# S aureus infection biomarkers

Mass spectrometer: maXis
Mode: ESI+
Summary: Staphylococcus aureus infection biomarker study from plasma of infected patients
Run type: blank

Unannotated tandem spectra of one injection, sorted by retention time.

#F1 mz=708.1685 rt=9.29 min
167.054 = 12
184.073 = 83
185.076 = 17
223.062 = 21
225.060 = 25
227.040 = 13
285.010 = 14
286.008 = 16
299.067 = 15
301.058 = 25
302.059 = 13
355.072 = 20
356.067 = 26
357.066 = 42
358.066 = 19
359.031 = 14
361.028 = 31
708.167 = 100

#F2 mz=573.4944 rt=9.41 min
155.105 = 3
571.576 = 3
573.495 = 100

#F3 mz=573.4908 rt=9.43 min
573.497 = 100

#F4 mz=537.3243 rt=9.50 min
147.116 = 9
253.042 = 99
254.046 = 11
271.052 = 5
282.279 = 6
309.104 = 100
310.108 = 17
327.112 = 6
365.167 = 90
366.170 = 19
367.175 = 4
383.175 = 5
421.228 = 11
499.277 = 8

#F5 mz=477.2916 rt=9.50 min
253.042 = 100
254.043 = 8
309.105 = 51
310.109 = 6
327.110 = 5
365.168 = 20

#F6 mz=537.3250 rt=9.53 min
147.114 = 9
253.042 = 83
254.045 = 7
256.261 = 7
271.053 = 7
281.300 = 4
282.278 = 42
283.281 = 10
284.292 = 4
309.103 = 100
310.107 = 14
327.116 = 6
363.167 = 15
365.169 = 80
366.172 = 22
383.180 = 4
421.223 = 13
499.273 = 8

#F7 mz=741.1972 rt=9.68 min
149.045 = 14
167.055 = 41
225.042 = 23
239.094 = 34
281.051 = 14
285.009 = 9
299.061 = 100
300.061 = 23
301.059 = 12
341.017 = 8
344.976 = 14
355.069 = 15
359.027 = 52
360.028 = 15
361.026 = 10
415.035 = 17
416.036 = 7
429.087 = 7

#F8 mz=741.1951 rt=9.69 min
149.044 = 13
167.055 = 43
225.042 = 23
239.094 = 31
240.095 = 7
281.051 = 15
285.008 = 12
299.061 = 100
300.062 = 26
301.060 = 14
341.017 = 7
344.976 = 18
355.069 = 13
359.027 = 49
360.029 = 13
361.024 = 9
415.035 = 19
416.038 = 8

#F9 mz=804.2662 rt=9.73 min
146.980 = 15
184.072 = 100
601.515 = 5
621.483 = 5
623.499 = 10
747.489 = 9

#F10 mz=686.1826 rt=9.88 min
167.054 = 9
223.063 = 81
224.062 = 14
225.043 = 51
226.043 = 11
281.050 = 11
285.008 = 28
297.082 = 15
299.062 = 100
300.062 = 17
301.059 = 15
355.068 = 75
356.071 = 25
357.065 = 14
359.025 = 19
371.102 = 14
373.080 = 9
429.086 = 14

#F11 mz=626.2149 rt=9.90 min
167.054 = 15
223.063 = 68
225.042 = 53
226.043 = 11
266.999 = 11
281.051 = 10
285.009 = 48
286.010 = 10
299.061 = 100
300.061 = 21
301.058 = 16
303.023 = 13
355.070 = 79
356.071 = 25
357.070 = 16
359.029 = 41
360.027 = 11
371.101 = 11

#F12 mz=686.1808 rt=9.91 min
167.053 = 8
223.062 = 69
224.066 = 13
225.042 = 39
226.042 = 14
281.052 = 12
285.009 = 31
287.004 = 9
297.079 = 22
299.062 = 100
300.062 = 21
301.061 = 12
355.069 = 88
356.066 = 23
357.064 = 11
359.029 = 20
371.101 = 12
429.092 = 21

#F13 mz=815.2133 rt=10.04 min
149.044 = 14
167.054 = 35
184.073 = 41
221.084 = 15
225.044 = 25
239.095 = 66
240.096 = 13
281.052 = 12
285.008 = 36
299.061 = 80
300.061 = 25
301.058 = 10
355.069 = 100
356.070 = 36
357.068 = 17
359.029 = 34
360.030 = 11
415.038 = 17

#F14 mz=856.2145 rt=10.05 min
223.063 = 25
285.009 = 24
299.063 = 44
300.061 = 30
301.060 = 35
355.070 = 79
356.070 = 75
357.066 = 100
358.068 = 48
359.027 = 31
359.062 = 20
360.030 = 28
361.025 = 38
371.103 = 21
372.101 = 20
373.096 = 33
431.085 = 21
856.207 = 59

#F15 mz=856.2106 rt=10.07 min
223.063 = 31
224.062 = 18
225.047 = 17
285.010 = 16
299.061 = 46
300.063 = 28
301.060 = 36
355.070 = 63
356.070 = 71
357.066 = 100
358.067 = 46
359.028 = 31
359.064 = 22
360.028 = 29
361.026 = 38
371.101 = 19
373.098 = 23
856.215 = 43

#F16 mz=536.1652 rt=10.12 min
149.044 = 11
167.055 = 44
168.056 = 5
223.062 = 6
225.043 = 14
239.094 = 13
281.050 = 17
282.052 = 6
282.277 = 11
283.029 = 10
299.060 = 100
300.062 = 26
301.059 = 12
344.977 = 23
345.974 = 8
359.028 = 14
415.034 = 12

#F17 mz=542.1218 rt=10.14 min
167.055 = 16
168.059 = 12
169.053 = 9
228.043 = 4
282.050 = 6
283.056 = 9
283.262 = 5
284.047 = 5
299.057 = 8
300.064 = 20
301.060 = 34
302.060 = 20
303.057 = 7
344.982 = 4
346.977 = 5
417.027 = 4
418.033 = 7
542.123 = 100

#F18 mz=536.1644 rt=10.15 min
149.044 = 16
167.055 = 43
168.054 = 5
223.063 = 5
225.043 = 10
239.095 = 14
281.051 = 17
283.034 = 5
299.061 = 100
300.060 = 29
301.059 = 15
344.975 = 22
345.975 = 7
359.027 = 12
415.035 = 14
416.037 = 4

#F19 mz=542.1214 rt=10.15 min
149.046 = 4
167.053 = 10
168.055 = 5
169.054 = 7
283.052 = 5
284.046 = 4
299.059 = 12
300.062 = 16
301.062 = 23
302.062 = 16
303.053 = 8
346.968 = 9
347.979 = 5
348.966 = 4
361.026 = 4
418.033 = 5
419.019 = 4
542.121 = 100

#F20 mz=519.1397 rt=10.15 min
149.041 = 11
167.055 = 64
168.057 = 12
223.065 = 7
225.046 = 15
239.094 = 13
281.053 = 11
282.045 = 4
283.018 = 9
285.012 = 8
299.062 = 100
300.061 = 23
301.055 = 12
326.970 = 6
344.977 = 28
345.979 = 6
359.033 = 10
415.033 = 8

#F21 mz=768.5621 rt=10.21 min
146.979 = 6
184.072 = 100
185.076 = 5
203.177 = 6
267.265 = 6
269.228 = 8
330.275 = 6
341.301 = 15
627.544 = 31
628.539 = 6
629.562 = 6
766.587 = 5

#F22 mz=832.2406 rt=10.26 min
146.980 = 12
149.043 = 14
167.055 = 40
184.076 = 20
221.084 = 12
225.043 = 15
239.093 = 48
281.054 = 14
285.010 = 17
299.060 = 69
300.059 = 12
355.070 = 100
356.067 = 32
359.031 = 39
360.027 = 13
361.024 = 11
415.032 = 13
429.083 = 17

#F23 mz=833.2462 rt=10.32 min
167.055 = 44
184.075 = 14
225.042 = 20
237.080 = 16
239.094 = 59
240.095 = 12
281.050 = 12
285.009 = 19
299.062 = 80
300.060 = 18
355.069 = 100
356.069 = 41
357.067 = 22
359.029 = 46
360.029 = 14
373.076 = 11
415.038 = 24
429.090 = 21

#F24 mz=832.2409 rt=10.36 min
167.055 = 25
221.081 = 8
225.041 = 26
239.095 = 60
240.094 = 15
281.051 = 11
285.010 = 15
299.060 = 70
300.061 = 11
301.059 = 10
355.069 = 100
356.071 = 31
357.069 = 17
359.029 = 29
361.026 = 8
373.080 = 10
415.038 = 16
429.086 = 11

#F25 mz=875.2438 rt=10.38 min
167.056 = 21
221.085 = 14
225.042 = 28
239.095 = 78
281.050 = 12
285.008 = 17
299.063 = 98
300.062 = 20
301.061 = 17
303.023 = 10
355.070 = 100
356.070 = 33
357.068 = 22
359.028 = 24
373.082 = 18
374.080 = 15
415.041 = 31
429.083 = 17

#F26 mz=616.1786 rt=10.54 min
167.053 = 45
239.095 = 53
240.095 = 45
241.092 = 61
285.009 = 30
286.010 = 35
287.007 = 57
288.008 = 29
299.061 = 38
300.061 = 38
301.061 = 68
302.063 = 28
355.070 = 32
356.069 = 44
357.067 = 100
358.067 = 84
359.065 = 45
421.995 = 29

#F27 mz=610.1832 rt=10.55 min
149.045 = 13
167.055 = 27
221.083 = 16
239.094 = 58
240.096 = 12
266.999 = 11
281.050 = 11
285.009 = 55
286.009 = 14
299.061 = 52
300.062 = 13
344.976 = 9
355.069 = 100
356.069 = 34
357.067 = 17
400.983 = 8
415.037 = 10
418.994 = 21

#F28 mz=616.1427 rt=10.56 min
167.055 = 49
239.095 = 58
240.095 = 50
241.092 = 67
285.010 = 38
286.009 = 37
287.007 = 66
299.060 = 38
300.062 = 39
301.059 = 71
302.060 = 31
355.070 = 32
356.071 = 44
357.067 = 100
358.067 = 93
359.065 = 41
421.992 = 28
616.139 = 41

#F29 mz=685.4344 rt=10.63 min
94.064 = 9
685.435 = 100

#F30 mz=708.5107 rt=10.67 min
439.202 = 24
495.266 = 95
496.269 = 33
497.274 = 7
551.327 = 100
552.332 = 38
553.333 = 8
607.390 = 64
608.394 = 28
609.399 = 7
663.448 = 42
664.456 = 25
665.461 = 7

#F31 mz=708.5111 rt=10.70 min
439.200 = 14
440.206 = 5
495.265 = 97
496.270 = 24
497.275 = 4
551.329 = 100
552.332 = 35
553.336 = 9
607.391 = 90
608.394 = 32
609.402 = 5
663.455 = 48
664.458 = 20
665.449 = 4

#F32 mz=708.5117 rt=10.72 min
439.203 = 19
440.199 = 7
495.200 = 5
495.267 = 97
496.266 = 35
497.273 = 12
551.327 = 100
552.329 = 37
553.339 = 7
607.278 = 7
607.318 = 5
607.388 = 85
608.396 = 38
663.454 = 42
664.455 = 18
665.474 = 5
708.508 = 5

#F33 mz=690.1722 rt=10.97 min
167.056 = 19
168.057 = 25
169.050 = 29
225.043 = 48
227.039 = 30
239.096 = 51
240.095 = 25
241.091 = 29
300.063 = 28
301.055 = 25
356.072 = 19
357.065 = 42
359.030 = 44
360.027 = 47
361.027 = 100
362.029 = 57
363.026 = 31
431.091 = 29

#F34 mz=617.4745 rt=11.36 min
559.424 = 6
559.512 = 100
560.520 = 39
561.521 = 5
615.581 = 40

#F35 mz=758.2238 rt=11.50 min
149.045 = 13
167.055 = 47
184.072 = 18
225.044 = 26
239.095 = 44
281.052 = 13
299.061 = 100
300.062 = 24
301.063 = 12
344.977 = 10
355.069 = 32
356.071 = 13
359.029 = 56
360.028 = 16
415.036 = 31
416.037 = 13
429.091 = 16
503.106 = 12

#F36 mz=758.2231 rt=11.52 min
149.044 = 14
167.054 = 41
184.072 = 12
225.042 = 30
239.095 = 40
281.049 = 15
299.062 = 100
300.062 = 23
344.976 = 12
355.068 = 31
356.071 = 11
359.027 = 62
360.028 = 18
361.024 = 11
415.038 = 28
416.037 = 12
429.088 = 21
503.105 = 11

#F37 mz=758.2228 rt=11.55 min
149.046 = 11
167.054 = 43
221.084 = 9
225.042 = 29
239.094 = 46
281.051 = 15
299.061 = 100
300.062 = 27
301.061 = 13
344.976 = 13
355.068 = 29
359.027 = 56
360.028 = 15
361.026 = 12
415.035 = 28
416.035 = 12
429.089 = 18
503.107 = 10

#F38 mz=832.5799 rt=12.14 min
146.981 = 60
184.073 = 100
627.534 = 7
647.498 = 30
648.504 = 15
649.515 = 38
650.510 = 15
650.585 = 14
651.521 = 10
651.598 = 7
771.489 = 14
772.485 = 9
773.508 = 22
774.509 = 8
774.580 = 11
775.578 = 7
830.569 = 20
832.584 = 24

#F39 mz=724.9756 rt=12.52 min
519.888 = 5
562.012 = 5
582.023 = 23
583.009 = 8
602.018 = 8
622.014 = 5
637.951 = 7
663.946 = 8
681.959 = 23
683.951 = 20
685.948 = 9
701.963 = 100
702.970 = 14
703.956 = 53
704.948 = 6
711.957 = 22
713.958 = 12
724.976 = 7
